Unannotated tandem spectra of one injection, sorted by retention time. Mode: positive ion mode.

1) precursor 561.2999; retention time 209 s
70.072 (21), 86.102 (33), 102.060 (20), 136.081 (52), 151.092 (27), 159.092 (24), 162.059 (33), 173.133 (20), 177.106 (46), 180.069 (28), 182.087 (21), 187.113 (19), 195.081 (50), 201.128 (32), 221.094 (43), 229.122 (18), 239.110 (20), 245.153 (32), 257.115 (33), 267.102 (29), 289.143 (100), 290.145 (20), 299.127 (23), 317.139 (41), 342.169 (77), 343.174 (22), 374.196 (69), 392.206 (39)

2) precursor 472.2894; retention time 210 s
72.087 (10), 86.102 (4), 107.055 (10), 120.086 (3), 137.065 (24), 149.065 (4), 179.073 (5), 205.138 (16), 206.122 (85), 207.126 (11), 220.138 (5), 223.149 (3), 235.148 (18), 236.132 (100), 237.135 (16), 250.148 (7), 253.157 (4), 276.211 (11), 277.194 (16), 278.198 (4), 294.222 (11), 306.221 (16), 307.207 (16), 308.208 (3), 324.231 (11), 455.257 (15), 456.261 (6), 472.283 (69)

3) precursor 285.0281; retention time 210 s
65.044 (2), 80.055 (1), 92.055 (65), 93.059 (3), 105.074 (1), 108.050 (98), 109.054 (6), 110.065 (12), 120.061 (5), 130.021 (10), 132.018 (2), 156.016 (100), 157.019 (4), 158.011 (2), 184.078 (1)

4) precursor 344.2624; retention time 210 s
70.072 (18), 72.088 (13), 74.068 (4), 84.087 (5), 86.102 (100), 87.106 (4), 107.055 (3), 110.077 (8), 116.076 (3), 120.086 (8), 129.106 (4), 132.108 (6), 135.050 (3), 142.127 (4), 152.111 (3), 183.154 (11), 185.137 (3), 185.169 (55), 186.170 (5), 187.149 (5), 199.112 (4), 199.184 (8), 204.069 (4), 213.160 (6), 229.159 (65), 230.162 (8), 233.155 (4), 245.188 (10)

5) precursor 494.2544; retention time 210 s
84.087 (14), 86.103 (42), 116.075 (15), 120.086 (35), 129.109 (25), 130.070 (32), 132.106 (19), 134.066 (17), 136.081 (65), 143.124 (14), 156.082 (16), 159.097 (100), 160.099 (14), 177.108 (20), 180.070 (23), 187.149 (57), 195.081 (17), 201.129 (18), 206.125 (14), 215.144 (19), 221.096 (28), 257.118 (28), 267.104 (19), 289.145 (43), 342.168 (31), 374.192 (22), 392.202 (15), 395.167 (15)

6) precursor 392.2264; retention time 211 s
69.077 (5), 70.072 (7), 86.066 (7), 86.102 (33), 88.081 (12), 98.102 (75), 99.106 (6), 110.076 (11), 116.075 (5), 120.085 (31), 129.107 (8), 132.088 (8), 136.080 (7), 142.127 (8), 143.124 (6), 154.126 (4), 155.123 (16), 166.092 (12), 171.153 (40), 172.157 (7), 173.134 (4), 181.138 (12), 199.148 (100), 200.153 (14), 201.128 (6), 227.142 (5), 319.177 (34), 320.180 (7)

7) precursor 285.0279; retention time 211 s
65.046 (3), 80.055 (2), 92.055 (65), 93.058 (4), 108.050 (100), 109.052 (5), 110.066 (9), 120.060 (4), 130.021 (9), 132.018 (2), 156.016 (83), 157.019 (4), 158.012 (2), 184.076 (1)

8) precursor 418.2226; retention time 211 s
86.103 (20), 110.075 (6), 118.070 (6), 120.086 (9), 124.044 (7), 130.070 (34), 132.086 (43), 132.107 (15), 133.088 (6), 134.065 (7), 136.081 (8), 142.068 (9), 143.123 (11), 151.091 (10), 159.096 (100), 160.100 (17), 170.064 (48), 171.067 (7), 177.107 (13), 179.085 (6), 187.149 (9), 195.080 (13), 221.097 (16), 235.112 (7), 257.117 (10), 286.123 (6), 289.143 (15), 342.169 (9)

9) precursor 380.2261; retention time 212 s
74.066 (4), 86.103 (24), 87.105 (2), 91.061 (2), 101.076 (10), 107.054 (2), 110.074 (4), 119.086 (1), 120.086 (16), 124.117 (2), 126.133 (3), 129.107 (3), 133.105 (2), 136.080 (5), 142.128 (25), 143.124 (7), 146.064 (1), 152.109 (2), 166.090 (8), 169.137 (4), 173.135 (2), 187.149 (100), 188.151 (12), 195.091 (1), 215.142 (5), 221.131 (2), 267.137 (4), 279.174 (2)

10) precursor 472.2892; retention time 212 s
72.088 (17), 86.102 (40), 107.053 (12), 110.076 (19), 120.087 (21), 129.108 (18), 130.092 (18), 136.081 (23), 137.064 (25), 143.124 (15), 147.118 (11), 197.134 (12), 201.129 (17), 205.138 (11), 206.121 (100), 207.126 (17), 229.158 (19), 235.112 (13), 235.148 (22), 236.133 (82), 237.136 (32), 276.211 (16), 277.195 (20), 294.223 (18), 306.223 (15), 307.205 (27), 324.232 (14), 455.253 (26)

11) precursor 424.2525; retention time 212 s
70.071 (5), 84.086 (5), 86.103 (14), 100.081 (31), 102.061 (4), 104.059 (8), 110.074 (6), 116.075 (4), 118.091 (100), 119.094 (5), 120.086 (26), 128.076 (17), 129.107 (11), 130.070 (4), 136.080 (10), 147.118 (7), 166.091 (5), 187.150 (4), 211.148 (4), 213.166 (5), 215.140 (4), 229.157 (3), 231.173 (33), 232.176 (4), 235.112 (9), 241.158 (4), 259.166 (4), 263.143 (6)

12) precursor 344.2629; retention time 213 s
70.072 (4), 72.088 (20), 73.091 (2), 84.086 (2), 86.102 (100), 87.106 (6), 110.076 (4), 120.086 (6), 129.107 (2), 132.107 (9), 143.088 (2), 145.107 (2), 147.087 (2), 157.104 (2), 182.054 (2), 183.154 (4), 184.052 (2), 185.169 (74), 186.173 (7), 199.186 (2), 209.036 (2), 213.164 (9), 216.178 (3), 229.159 (4), 231.174 (13), 245.189 (6), 297.080 (5), 300.232 (2)

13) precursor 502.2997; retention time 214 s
72.087 (8), 86.102 (15), 110.076 (5), 120.085 (8), 132.071 (9), 136.080 (4), 137.064 (17), 143.123 (4), 199.184 (4), 201.127 (4), 206.120 (4), 229.159 (7), 235.148 (15), 236.131 (100), 237.135 (13), 243.139 (5), 245.153 (17), 250.148 (7), 253.158 (7), 273.148 (8), 279.139 (12), 306.220 (17), 307.204 (18), 324.232 (15), 423.325 (10), 485.268 (8), 500.296 (5), 502.293 (41)

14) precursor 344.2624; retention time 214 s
70.072 (2), 72.087 (24), 84.087 (3), 86.102 (100), 87.106 (6), 105.075 (2), 110.075 (2), 120.086 (6), 123.047 (3), 129.106 (2), 132.107 (8), 136.083 (2), 157.103 (2), 165.081 (3), 173.133 (2), 182.055 (3), 183.057 (2), 185.169 (49), 186.172 (4), 199.183 (3), 204.181 (2), 209.036 (3), 213.164 (5), 229.157 (2), 231.175 (3), 245.190 (19), 255.069 (6), 297.080 (4)

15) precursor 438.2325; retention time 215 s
72.086 (7), 86.066 (23), 86.102 (37), 110.076 (8), 120.086 (12), 132.071 (100), 133.074 (7), 142.054 (7), 147.049 (38), 166.091 (11), 201.059 (95), 202.060 (12), 204.106 (21), 206.121 (16), 225.164 (7), 227.143 (8), 245.153 (39), 256.065 (62), 257.068 (8), 277.194 (11), 291.068 (14), 294.221 (12), 298.111 (25), 323.095 (71), 324.096 (13), 394.167 (8), 422.162 (42), 423.164 (12)

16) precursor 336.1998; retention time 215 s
70.070 (6), 75.062 (8), 86.102 (64), 107.057 (6), 110.075 (5), 120.085 (62), 121.091 (5), 124.079 (5), 133.107 (5), 136.068 (13), 143.122 (100), 144.126 (8), 147.049 (6), 147.082 (5), 148.120 (5), 149.068 (5), 161.113 (6), 164.074 (5), 166.092 (13), 175.124 (5), 176.110 (12), 177.112 (6), 207.071 (6), 222.151 (9), 240.163 (17), 274.186 (4), 302.182 (7), 320.188 (10)

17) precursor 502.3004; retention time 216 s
84.088 (16), 86.102 (64), 110.077 (26), 120.086 (43), 130.091 (19), 132.071 (28), 136.079 (18), 137.064 (19), 143.123 (22), 197.132 (34), 199.183 (24), 201.126 (18), 206.122 (20), 215.143 (26), 229.158 (26), 235.145 (17), 236.132 (100), 237.138 (28), 243.139 (25), 245.152 (41), 273.149 (25), 279.137 (25), 307.207 (20), 347.127 (33), 423.324 (33), 485.273 (19), 500.299 (19), 502.293 (44)

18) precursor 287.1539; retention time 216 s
84.086 (4), 92.054 (5), 105.075 (2), 107.057 (2), 108.050 (9), 110.079 (3), 117.074 (2), 119.088 (3), 120.085 (2), 130.022 (2), 130.071 (4), 133.107 (2), 135.084 (2), 144.107 (2), 155.091 (2), 156.016 (10), 157.018 (2), 157.086 (2), 157.110 (1), 158.063 (5), 159.120 (2), 214.097 (1), 215.130 (63), 216.130 (5), 247.085 (1), 285.140 (2), 285.174 (2), 287.150 (100)

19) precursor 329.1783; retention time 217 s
82.071 (4), 86.102 (5), 105.075 (5), 107.054 (7), 116.075 (4), 119.089 (4), 120.085 (5), 123.049 (11), 124.080 (6), 126.059 (11), 128.075 (9), 133.106 (4), 138.063 (5), 142.090 (6), 149.065 (16), 151.056 (11), 152.075 (100), 153.078 (10), 154.090 (5), 161.064 (7), 170.085 (39), 175.078 (4), 180.071 (4), 181.103 (5), 203.147 (5), 259.119 (4), 282.148 (15), 283.156 (6)

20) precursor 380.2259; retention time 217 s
74.066 (3), 84.087 (4), 86.102 (22), 101.076 (11), 110.076 (5), 120.086 (35), 121.091 (3), 123.122 (2), 126.099 (3), 136.080 (3), 142.129 (14), 143.124 (6), 147.120 (2), 149.067 (2), 158.103 (3), 161.100 (2), 166.091 (6), 169.138 (2), 176.111 (5), 187.148 (100), 188.152 (8), 215.144 (5), 216.127 (3), 221.133 (14), 222.137 (2), 231.077 (2), 260.117 (2), 279.169 (2)

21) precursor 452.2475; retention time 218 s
82.072 (2), 84.087 (1), 86.102 (11), 100.081 (40), 101.085 (3), 110.074 (1), 112.118 (1), 120.085 (4), 126.096 (1), 128.076 (3), 146.086 (100), 147.089 (8), 156.070 (10), 166.091 (2), 169.139 (2), 173.096 (1), 213.165 (7), 215.142 (1), 239.181 (2), 241.158 (5), 259.169 (18), 260.171 (4), 269.154 (2), 279.173 (3), 287.165 (2)

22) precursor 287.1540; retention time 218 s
79.064 (1), 81.077 (1), 86.101 (1), 92.055 (1), 95.092 (1), 107.052 (1), 108.050 (2), 120.086 (2), 130.069 (1), 145.104 (1), 147.123 (1), 156.016 (2), 157.088 (1), 158.066 (2), 175.116 (1), 215.129 (65), 216.131 (5), 239.158 (1), 285.126 (1), 287.150 (100)

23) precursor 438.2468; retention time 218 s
86.102 (10), 110.075 (5), 119.054 (6), 120.086 (15), 130.091 (6), 132.070 (6), 147.049 (100), 148.053 (11), 201.059 (19), 203.124 (5), 204.106 (72), 205.110 (10), 221.133 (10), 229.160 (10), 253.090 (6), 256.066 (10), 275.179 (19), 291.070 (7), 292.206 (34), 293.209 (9), 296.107 (5), 323.095 (21), 348.126 (7), 363.202 (8), 422.165 (9), 435.225 (6), 436.227 (7), 438.242 (7)

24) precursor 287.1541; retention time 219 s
105.074 (1), 108.051 (1), 120.087 (1), 130.070 (1), 131.090 (1), 156.016 (1), 157.105 (1), 158.066 (2), 215.129 (68), 216.133 (5), 217.137 (1), 243.159 (1), 287.150 (100)

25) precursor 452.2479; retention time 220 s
86.102 (10), 100.081 (37), 101.084 (2), 110.077 (1), 120.085 (5), 128.076 (2), 129.108 (1), 136.081 (2), 146.086 (100), 147.090 (9), 147.118 (2), 156.070 (8), 166.090 (4), 169.138 (3), 180.106 (2), 213.163 (6), 215.144 (1), 239.180 (2), 241.159 (5), 242.160 (1), 259.170 (20), 260.172 (4), 269.156 (1), 279.172 (2), 287.162 (1), 347.130 (1), 365.141 (2), 377.179 (2)

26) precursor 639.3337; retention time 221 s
116.076 (29), 120.086 (24), 187.148 (12), 215.144 (14), 218.106 (17), 236.116 (100), 237.120 (11), 251.143 (10), 263.143 (79), 264.146 (14), 265.157 (14), 269.154 (9), 279.138 (11), 293.154 (15), 295.170 (25), 297.148 (9), 313.179 (34), 323.163 (23), 331.190 (22), 341.174 (21), 349.200 (49), 350.204 (12), 359.185 (17), 377.194 (40), 440.223 (11), 470.229 (11), 488.240 (8), 524.263 (17)

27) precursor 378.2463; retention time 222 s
70.072 (9), 72.088 (31), 84.087 (9), 86.102 (100), 87.106 (8), 93.075 (5), 104.060 (9), 110.076 (9), 120.086 (71), 121.107 (12), 130.091 (5), 132.107 (9), 133.106 (6), 145.107 (5), 146.065 (6), 147.120 (9), 157.175 (5), 166.091 (24), 172.121 (21), 176.112 (10), 185.170 (85), 186.177 (6), 187.148 (32), 213.165 (12), 217.141 (17), 265.159 (8), 304.146 (11), 331.167 (5)

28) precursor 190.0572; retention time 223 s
89.044 (8), 116.054 (69), 117.057 (4), 134.066 (1), 144.049 (100), 145.052 (8), 154.047 (1), 162.060 (86), 163.062 (5), 190.055 (2)

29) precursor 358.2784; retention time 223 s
84.084 (4), 86.102 (100), 87.105 (4), 91.060 (4), 103.058 (4), 109.104 (4), 110.077 (7), 119.090 (3), 120.084 (12), 129.108 (4), 130.091 (3), 132.107 (7), 143.083 (3), 147.049 (3), 147.119 (4), 149.099 (4), 151.079 (3), 159.096 (3), 162.062 (6), 182.087 (4), 184.049 (3), 199.185 (42), 200.182 (4), 221.144 (3), 227.179 (4), 245.190 (6), 289.166 (18), 356.194 (3)

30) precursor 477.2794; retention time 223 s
70.072 (1), 74.066 (1), 86.102 (7), 101.076 (3), 110.077 (2), 116.076 (31), 117.079 (3), 120.086 (41), 121.089 (3), 136.081 (2), 142.127 (5), 143.123 (3), 147.120 (1), 156.083 (1), 169.139 (1), 177.062 (1), 187.148 (100), 188.152 (13), 193.127 (2), 215.143 (31), 216.145 (4), 233.166 (2), 263.143 (33), 264.145 (5), 354.232 (3), 362.212 (2), 407.232 (1)

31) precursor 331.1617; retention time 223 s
84.088 (11), 93.076 (13), 105.075 (13), 107.054 (10), 107.090 (9), 110.076 (10), 120.087 (19), 121.070 (11), 123.049 (100), 124.049 (9), 131.086 (9), 136.080 (9), 137.065 (74), 145.107 (12), 149.064 (48), 151.079 (15), 157.103 (13), 161.061 (8), 162.063 (9), 163.080 (34), 175.080 (46), 177.094 (18), 189.095 (73), 190.100 (13), 209.084 (13), 211.076 (11), 228.052 (15), 329.144 (9)

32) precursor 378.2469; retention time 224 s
70.072 (26), 86.102 (18), 98.064 (3), 120.086 (30), 121.089 (4), 129.107 (3), 147.121 (8), 162.060 (3), 166.091 (6), 167.092 (2), 169.138 (2), 172.119 (2), 176.111 (3), 183.154 (9), 185.170 (3), 187.148 (4), 193.126 (7), 211.145 (5), 217.137 (8), 229.159 (4), 233.165 (2), 260.086 (2), 263.143 (100), 264.145 (13), 265.150 (3), 304.147 (2), 363.222 (3), 376.226 (3)

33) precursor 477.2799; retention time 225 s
70.071 (1), 74.066 (1), 86.102 (7), 101.076 (5), 116.076 (31), 117.078 (3), 120.086 (41), 121.089 (4), 136.080 (2), 142.127 (4), 143.124 (3), 147.121 (1), 169.137 (1), 180.105 (1), 187.148 (100), 188.151 (11), 215.143 (28), 216.146 (4), 263.142 (32), 264.146 (6), 354.232 (1), 362.210 (2), 407.228 (2)

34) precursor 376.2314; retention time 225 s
70.071 (23), 72.087 (4), 86.102 (13), 98.066 (2), 104.059 (3), 110.078 (2), 120.086 (45), 121.087 (3), 132.105 (2), 143.122 (3), 149.065 (3), 166.089 (6), 169.138 (2), 172.119 (6), 183.153 (7), 185.168 (2), 188.072 (2), 211.150 (5), 217.140 (9), 219.154 (6), 229.157 (2), 245.136 (2), 263.143 (100), 264.146 (14), 279.174 (4), 303.145 (3), 313.111 (2), 376.226 (2)

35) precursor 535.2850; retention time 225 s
70.072 (3), 86.065 (3), 86.102 (14), 112.082 (4), 116.076 (40), 120.086 (39), 121.088 (3), 130.092 (6), 132.070 (57), 133.072 (5), 136.081 (9), 159.084 (4), 180.107 (3), 201.129 (3), 225.163 (13), 226.166 (3), 227.142 (4), 233.167 (4), 243.173 (4), 245.153 (100), 246.156 (13), 253.159 (12), 263.143 (50), 264.145 (8), 273.147 (36), 274.150 (4), 420.210 (3), 533.264 (8)

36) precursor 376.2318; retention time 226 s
70.072 (30), 72.088 (10), 86.102 (28), 103.058 (3), 104.059 (7), 110.076 (5), 120.086 (100), 121.089 (6), 123.049 (4), 132.086 (6), 166.091 (8), 172.120 (8), 180.107 (3), 183.154 (6), 185.170 (10), 191.075 (5), 211.149 (4), 217.141 (11), 219.072 (3), 219.153 (14), 229.158 (6), 239.075 (4), 253.089 (5), 263.143 (84), 264.146 (5), 271.101 (9), 279.175 (9), 313.109 (7)

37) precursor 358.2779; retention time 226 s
86.102 (100), 87.105 (7), 96.050 (6), 103.059 (4), 105.074 (5), 107.091 (3), 120.087 (5), 123.050 (13), 130.092 (7), 131.054 (4), 132.105 (6), 133.107 (4), 147.120 (4), 177.056 (4), 188.151 (3), 191.073 (6), 196.099 (4), 197.101 (5), 199.185 (46), 216.143 (4), 219.068 (10), 227.177 (6), 245.190 (19), 269.061 (4), 271.100 (5), 289.166 (6), 295.078 (4), 313.110 (8)

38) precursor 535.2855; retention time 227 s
86.067 (6), 86.102 (16), 110.075 (5), 112.081 (4), 116.076 (46), 117.079 (3), 120.086 (40), 121.089 (5), 129.108 (3), 130.091 (11), 132.071 (50), 133.075 (4), 136.081 (9), 156.081 (3), 180.108 (3), 201.125 (5), 225.164 (17), 227.145 (5), 243.136 (3), 243.175 (6), 245.154 (100), 246.157 (14), 253.160 (8), 263.142 (57), 264.146 (7), 273.148 (38), 274.151 (6), 533.268 (4)

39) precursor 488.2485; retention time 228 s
86.102 (5), 102.059 (1), 108.049 (9), 109.055 (2), 120.049 (2), 120.086 (8), 122.065 (16), 124.045 (2), 126.060 (12), 138.059 (22), 139.062 (1), 145.065 (2), 148.045 (4), 166.055 (100), 166.092 (3), 167.058 (10), 170.122 (7), 171.124 (1), 185.168 (2), 199.111 (1), 210.080 (1), 227.109 (1), 251.144 (3), 295.169 (13), 296.170 (2), 341.172 (3), 444.214 (2), 488.241 (21)

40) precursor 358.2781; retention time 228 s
86.102 (100), 96.051 (17), 103.059 (7), 105.075 (14), 112.080 (6), 120.085 (6), 121.107 (5), 123.047 (5), 130.071 (8), 130.092 (9), 131.052 (10), 131.092 (6), 132.107 (11), 143.091 (5), 159.072 (7), 188.147 (5), 196.103 (7), 197.106 (5), 199.185 (35), 204.069 (16), 205.072 (7), 206.050 (8), 216.132 (7), 219.067 (9), 227.181 (8), 234.152 (10), 245.190 (15), 313.110 (6)

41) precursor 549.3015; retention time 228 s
86.102 (7), 100.081 (15), 116.076 (29), 117.079 (2), 120.086 (26), 121.087 (2), 136.082 (2), 144.107 (3), 146.086 (100), 147.089 (8), 159.097 (4), 180.106 (3), 213.165 (2), 215.145 (2), 233.166 (3), 239.179 (19), 240.184 (2), 241.158 (6), 259.169 (82), 260.172 (13), 261.164 (2), 263.143 (54), 264.147 (11), 267.175 (8), 269.155 (2), 287.163 (47), 288.166 (6), 434.232 (7)

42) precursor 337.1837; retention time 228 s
96.086 (1), 120.085 (1), 124.081 (15), 125.084 (1), 136.080 (28), 137.084 (2), 164.075 (100), 165.078 (6), 166.083 (1), 182.085 (23), 183.086 (3), 245.134 (1)

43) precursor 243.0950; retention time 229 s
91.059 (1), 103.060 (5), 104.055 (1), 116.055 (1), 118.070 (5), 130.070 (9), 131.075 (1), 143.065 (1), 145.081 (21), 146.083 (2), 153.049 (1), 157.070 (5), 158.074 (1), 170.076 (26), 171.078 (2), 172.091 (100), 173.095 (10), 182.076 (2), 190.102 (5), 197.086 (3), 198.070 (85), 199.072 (7), 199.101 (2), 200.085 (13), 216.080 (73), 217.084 (5), 225.078 (1), 243.091 (61)

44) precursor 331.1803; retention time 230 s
105.075 (2), 109.106 (3), 119.090 (2), 123.050 (2), 137.101 (4), 143.088 (2), 145.105 (4), 147.123 (2), 155.089 (3), 157.107 (2), 159.120 (3), 171.120 (2), 173.136 (2), 195.120 (2), 201.114 (3), 211.153 (3), 213.167 (3), 231.141 (2), 241.197 (6), 243.091 (2), 251.185 (5), 259.155 (98), 259.207 (5), 260.159 (12), 269.193 (11), 273.168 (2), 287.204 (7), 331.176 (100)

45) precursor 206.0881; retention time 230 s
91.059 (2), 117.072 (1), 118.071 (4), 128.055 (26), 129.058 (3), 132.050 (16), 145.069 (2), 146.065 (100), 147.068 (7), 162.058 (1)

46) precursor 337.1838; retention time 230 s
84.087 (7), 91.059 (3), 111.085 (3), 119.091 (5), 120.087 (7), 121.068 (6), 121.090 (3), 122.068 (3), 124.082 (13), 125.099 (3), 133.069 (4), 133.106 (7), 136.080 (26), 137.087 (4), 138.097 (3), 145.108 (4), 146.067 (3), 149.099 (3), 155.090 (4), 164.075 (100), 165.080 (5), 182.085 (24), 183.091 (6), 183.122 (4), 206.125 (4), 245.132 (5), 253.193 (4), 276.201 (5)

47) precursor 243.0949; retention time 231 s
91.060 (2), 103.060 (6), 110.077 (1), 116.054 (3), 118.070 (6), 128.054 (1), 130.070 (12), 143.063 (2), 145.081 (26), 146.084 (1), 157.069 (5), 170.075 (27), 171.076 (3), 172.091 (100), 173.095 (9), 175.091 (2), 182.075 (1), 190.101 (5), 197.085 (3), 198.070 (78), 199.072 (7), 199.102 (2), 200.085 (12), 201.087 (1), 216.081 (70), 217.083 (7), 225.080 (2), 243.091 (48)

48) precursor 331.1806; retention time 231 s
107.053 (4), 109.106 (5), 120.085 (3), 121.107 (2), 123.051 (3), 137.099 (3), 145.105 (4), 146.120 (2), 147.121 (4), 149.064 (2), 159.121 (5), 171.121 (3), 183.120 (2), 195.122 (3), 197.139 (3), 209.136 (2), 211.154 (3), 225.096 (3), 239.183 (2), 241.161 (2), 241.201 (4), 251.182 (5), 259.155 (100), 259.207 (4), 260.159 (11), 269.194 (9), 273.172 (5), 287.205 (6)

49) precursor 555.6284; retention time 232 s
86.102 (56), 120.085 (25), 128.077 (13), 130.069 (21), 132.106 (14), 136.082 (15), 143.122 (16), 159.096 (77), 177.108 (26), 180.105 (100), 184.078 (24), 187.111 (14), 195.081 (27), 215.141 (15), 221.095 (25), 221.132 (25), 229.124 (13), 229.157 (15), 245.154 (18), 257.117 (22), 267.103 (17), 289.143 (69), 317.139 (27), 330.205 (14), 342.169 (42), 374.194 (41), 392.206 (25), 553.321 (43)

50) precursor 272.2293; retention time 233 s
81.074 (3), 91.060 (4), 105.074 (5), 107.053 (3), 107.092 (3), 110.076 (4), 119.091 (6), 121.109 (6), 123.089 (3), 129.076 (5), 130.069 (4), 140.111 (4), 144.083 (5), 147.121 (6), 148.124 (3), 149.134 (3), 155.072 (3), 158.104 (4), 168.084 (3), 169.089 (3), 171.106 (3), 214.084 (3), 215.082 (3), 222.189 (27), 225.059 (4), 254.216 (100), 255.217 (17)

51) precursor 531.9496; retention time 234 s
86.103 (50), 110.076 (16), 116.076 (13), 120.086 (21), 130.070 (35), 132.085 (14), 132.106 (19), 134.065 (21), 136.081 (15), 156.081 (13), 159.096 (100), 160.101 (19), 177.107 (23), 180.069 (13), 195.081 (35), 202.087 (15), 221.097 (35), 239.105 (16), 245.153 (23), 257.118 (24), 267.103 (29), 289.143 (71), 299.126 (14), 305.094 (20), 317.139 (25), 342.170 (44), 374.195 (39), 392.207 (18)

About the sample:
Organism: Mus musculus
Mass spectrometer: impact
Material: feces
Infection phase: post
Treatment: Trypanosoma cruzi infection (CL+Luc)
Latitude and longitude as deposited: 32.84 N, 117.26 W
Method: LC-MS C18 positive ESI, maXis Impact
Health: Chagas disease (infected)
Extract: 50% methanol
Time: day 64 post-infection
